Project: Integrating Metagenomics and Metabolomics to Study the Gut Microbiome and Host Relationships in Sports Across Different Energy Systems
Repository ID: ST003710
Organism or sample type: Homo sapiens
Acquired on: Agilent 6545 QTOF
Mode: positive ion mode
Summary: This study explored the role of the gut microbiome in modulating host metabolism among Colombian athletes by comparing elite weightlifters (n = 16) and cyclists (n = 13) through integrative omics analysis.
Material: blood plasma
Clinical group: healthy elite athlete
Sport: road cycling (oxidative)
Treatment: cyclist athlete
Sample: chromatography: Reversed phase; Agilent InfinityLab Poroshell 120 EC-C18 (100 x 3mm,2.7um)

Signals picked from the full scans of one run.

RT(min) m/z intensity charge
17.04 520.437 6.7e4 1
17.04 757.559 2.3e4 -
17.04 862.627 1.1e4 1
17.06 663.456 3.0e5 -
17.06 566.413 3.8e4 1
17.06 764.541 2.3e4 -
17.06 304.301 1.9e4 1
17.06 638.522 1.2e4 1
17.07 617.477 7.4e4 1
17.07 577.484 5.6e4 1
17.07 595.495 5.5e4 1
17.07 279.233 1.6e4 1
17.07 559.473 1.3e4 1
17.07 634.454 1.0e4 -
17.09 594.495 1.6e4 -
17.11 584.264 4.8e5 -
17.11 585.270 4.0e5 1
17.11 299.140 3.4e5 1
17.11 581.240 6.4e4 1
17.11 283.108 6.3e4 1
17.11 583.255 3.5e4 -
17.11 286.132 2.6e4 1
17.11 1042.688 2.4e4 1
17.11 607.253 1.7e4 1
17.11 603.222 1.5e4 1
17.11 241.097 1.1e4 -
17.11 1068.701 9.5e3 1
17.11 1070.717 8.8e3 1
17.12 610.185 6.6e4 1
17.12 668.621 6.2e4 1
17.12 550.468 1.5e4 1
17.12 1066.687 9.2e3 1
17.14 506.441 1.4e4 1
17.16 355.070 9.6e3 1
17.17 780.554 2.2e5 -
17.17 575.468 2.0e4 1
17.17 818.607 1.5e4 1
17.17 828.554 9.9e3 -
17.19 768.592 1.4e5 1
17.19 758.652 1.0e5 -
17.19 766.576 8.2e4 1
17.19 557.457 1.1e4 1
17.19 597.451 8.7e3 1
17.21 638.610 1.4e4 1
17.21 519.403 1.2e4 -
17.22 270.316 1.2e4 -
17.24 689.561 5.6e4 1
17.29 742.576 2.8e4 -
17.32 776.233 9.3e3 -
17.35 149.024 2.0e5 1
17.35 121.028 2.0e4 -
17.35 391.285 1.5e4 1
17.35 413.267 1.1e4 1
17.35 167.034 1.1e4 -
17.37 758.643 9.3e4 -
17.40 782.687 1.8e4 -
17.40 473.319 1.1e4 -
17.44 547.521 1.1e4 -
17.47 904.479 1.8e4 -
17.54 338.344 1.3e6 1
17.54 675.679 1.2e5 1
17.54 321.316 5.3e4 1
17.54 339.382 3.7e4 -
17.54 303.305 1.3e4 -
17.54 268.264 1.1e4 -
17.54 128.107 1.0e4 -
17.54 240.233 1.0e4 -
17.54 226.217 9.9e3 -
17.54 114.091 9.6e3 -
17.54 198.186 9.3e3 -
17.54 282.280 9.3e3 -
17.54 97.101 9.3e3 -
17.54 156.138 8.9e3 -
17.54 254.248 8.8e3 -
17.54 212.201 8.7e3 -
17.60 905.482 1.2e4 -
17.64 459.304 4.9e4 1
17.64 476.330 1.0e4 -
17.64 772.618 1.0e4 -
17.65 783.645 8.6e4 1
17.65 743.580 1.4e4 -
17.67 782.575 1.4e6 1
17.68 745.595 1.9e4 1
17.70 805.557 7.7e4 -
17.70 820.527 2.9e4 -
17.72 702.214 1.3e4 1
17.73 744.591 4.0e4 -
17.73 520.140 2.9e4 -
17.73 415.037 2.1e4 1
17.75 536.166 3.1e5 1
17.75 519.140 5.3e4 -
17.75 503.108 5.0e4 1
17.75 281.052 4.0e4 1
17.75 796.616 2.9e4 -
17.77 804.554 1.6e5 -
17.77 521.138 2.0e4 1
17.77 149.045 1.2e4 -
17.78 790.576 2.5e4 1
17.80 821.531 1.5e4 1
17.80 746.602 1.0e4 -
17.80 746.571 9.9e3 -
17.82 794.608 1.0e5 1
17.83 797.621 1.2e4 -
17.83 619.492 1.1e4 1
17.85 771.609 1.3e4 -
17.87 369.353 1.2e4 1
17.88 637.469 1.0e4 2
17.90 85.941 1.5e4 -
17.92 98.962 5.6e4 -
17.92 75.946 3.0e4 -
17.92 57.935 1.4e4 -
17.93 100.957 2.2e4 1
17.93 884.498 1.6e4 1
17.93 77.941 1.2e4 -
17.93 860.499 9.0e3 1
17.97 615.456 1.3e4 2
17.97 116.972 1.1e4 -
18.05 478.330 1.4e4 1
18.97 453.784 1.6e4 -
19.04 71.929 3.5e4 -
19.05 89.940 1.6e4 -
19.05 363.789 9.6e3 -
19.35 87.924 9.3e3 -
19.45 55.935 2.0e4 1
19.47 190.872 1.2e4 1
19.47 172.862 9.5e3 -
19.50 72.937 2.5e5 1
19.50 99.948 1.2e5 1
19.50 90.948 6.9e4 1
19.50 81.938 3.7e4 -
19.50 105.935 3.0e4 -
19.52 88.932 4.2e4 -
19.52 106.942 1.4e4 -
19.52 246.862 1.2e4 1
19.52 97.953 9.1e3 -
19.53 70.942 1.8e4 -
19.55 113.964 1.6e4 -
19.57 73.945 3.8e4 -
